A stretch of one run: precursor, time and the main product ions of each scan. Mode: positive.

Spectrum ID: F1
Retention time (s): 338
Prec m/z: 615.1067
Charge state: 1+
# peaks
75.9618: 43
80.9008: 40
119.9591: 40
178.0326: 48
190.0320: 248
213.0235: 47
219.0594: 172
279.0605: 64
289.0586: 51
303.0354: 62
321.0312: 196
349.0254: 555
365.0411: 226
367.0342: 999
444.0821: 65
615.1147: 560

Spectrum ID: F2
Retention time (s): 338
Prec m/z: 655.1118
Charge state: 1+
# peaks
140.1292: 63
172.7980: 59
197.0794: 63
265.0398: 999
298.0195: 233
353.2019: 68
411.0686: 61
417.0587: 580
418.0638: 263
623.0830: 122
655.1068: 387

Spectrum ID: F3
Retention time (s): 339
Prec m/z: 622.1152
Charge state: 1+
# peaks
120.0443: 125
137.0055: 150
178.0320: 133
190.0320: 87
208.0426: 999
216.0475: 36
415.0775: 200
622.1118: 156

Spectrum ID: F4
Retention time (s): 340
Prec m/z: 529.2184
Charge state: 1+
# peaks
173.0708: 102
187.0863: 35
188.0942: 598
201.1020: 999
202.1096: 59
247.0896: 41
483.2309: 178
529.2205: 31

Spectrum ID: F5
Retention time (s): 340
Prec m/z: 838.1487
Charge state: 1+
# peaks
137.0054: 51
190.0319: 791
206.0268: 47
208.0426: 169
394.0677: 999

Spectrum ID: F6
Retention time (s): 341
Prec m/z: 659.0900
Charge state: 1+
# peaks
100.0215: 999
180.0483: 119
190.0316: 48
234.0039: 246
261.9979: 83
279.0615: 303
288.0378: 562
289.0448: 63
381.0358: 582
466.0711: 97

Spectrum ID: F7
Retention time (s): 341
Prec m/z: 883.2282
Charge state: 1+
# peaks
260.0149: 40
265.0399: 999
298.0201: 234
416.0488: 181
417.0573: 620
418.0650: 195
623.0848: 287
740.6758: 42

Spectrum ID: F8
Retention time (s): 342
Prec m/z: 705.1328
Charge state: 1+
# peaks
288.0380: 999
289.0458: 259
466.0708: 348

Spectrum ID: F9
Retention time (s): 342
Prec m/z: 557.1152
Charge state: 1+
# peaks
100.0215: 348
116.9828: 87
126.0371: 999
158.0092: 569
160.0249: 238
175.0865: 926
180.0476: 77
187.0871: 69
190.0319: 592
221.0743: 698
279.0623: 121
337.0499: 628

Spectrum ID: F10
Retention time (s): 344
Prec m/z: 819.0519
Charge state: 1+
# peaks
120.0444: 43
172.9545: 49
234.0042: 423
261.9990: 148
291.9922: 91
319.9865: 470
381.0361: 999
439.0221: 141

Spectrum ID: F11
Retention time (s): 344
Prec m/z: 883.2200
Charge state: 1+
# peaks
84.9743: 48
164.1045: 41
226.1577: 44
265.0401: 999
268.7653: 45
298.0203: 186
326.1178: 44
416.0486: 380
417.0578: 647
418.0636: 254
423.1469: 64
473.4283: 69
623.0861: 292
749.4680: 55

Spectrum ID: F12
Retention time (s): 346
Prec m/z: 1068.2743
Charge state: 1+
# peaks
137.0056: 55
141.0695: 34
143.0854: 321
145.1008: 31
155.0860: 32
183.1164: 49
190.0320: 719
191.0351: 57
207.1173: 56
208.0428: 157
209.1321: 72
225.1272: 96
227.1431: 81
243.1378: 41
245.1534: 95
393.0607: 66
394.0675: 999
395.0713: 119
396.0663: 103

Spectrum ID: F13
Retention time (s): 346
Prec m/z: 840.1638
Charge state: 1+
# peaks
120.0443: 39
137.0053: 86
178.0317: 80
190.0320: 999
208.0424: 661
279.0370: 170
394.0676: 978
601.1048: 31

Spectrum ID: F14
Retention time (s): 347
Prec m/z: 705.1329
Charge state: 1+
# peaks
248.0194: 32
288.0380: 999
289.0458: 283
466.0709: 302
526.0913: 42

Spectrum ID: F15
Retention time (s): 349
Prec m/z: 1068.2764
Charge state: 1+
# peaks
137.0055: 43
141.0697: 41
143.0854: 408
145.1009: 33
183.1167: 42
190.0319: 665
191.0368: 40
207.1166: 35
208.0425: 172
209.1324: 124
225.1273: 93
227.1437: 90
243.1381: 31
245.1533: 94
393.0606: 57
394.0675: 999
395.0723: 46
396.0650: 44
601.1008: 32

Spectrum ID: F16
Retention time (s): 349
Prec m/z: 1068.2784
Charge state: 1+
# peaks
137.0054: 63
143.0854: 341
183.1172: 30
190.0319: 817
207.1163: 60
208.0422: 134
209.1325: 77
225.1277: 103
227.1423: 122
243.1380: 32
245.1542: 128
393.0578: 50
394.0675: 999
601.1031: 59

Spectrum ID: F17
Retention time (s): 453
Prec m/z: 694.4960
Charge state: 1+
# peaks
327.0765: 138
383.1413: 333
383.1874: 31
439.2028: 626
495.2653: 999
551.3279: 556
607.3906: 608
663.4531: 409

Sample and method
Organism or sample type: Pseudomonas
MS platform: Q Exactive
Preparation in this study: Crude Pseudomonas extract fractionated by SPE (20-100%) and numbered chromatographic fractions; LC-MS/MS on a Q Exactive.
Fraction: 5
Study: Fractions Pseudomonas
Accession: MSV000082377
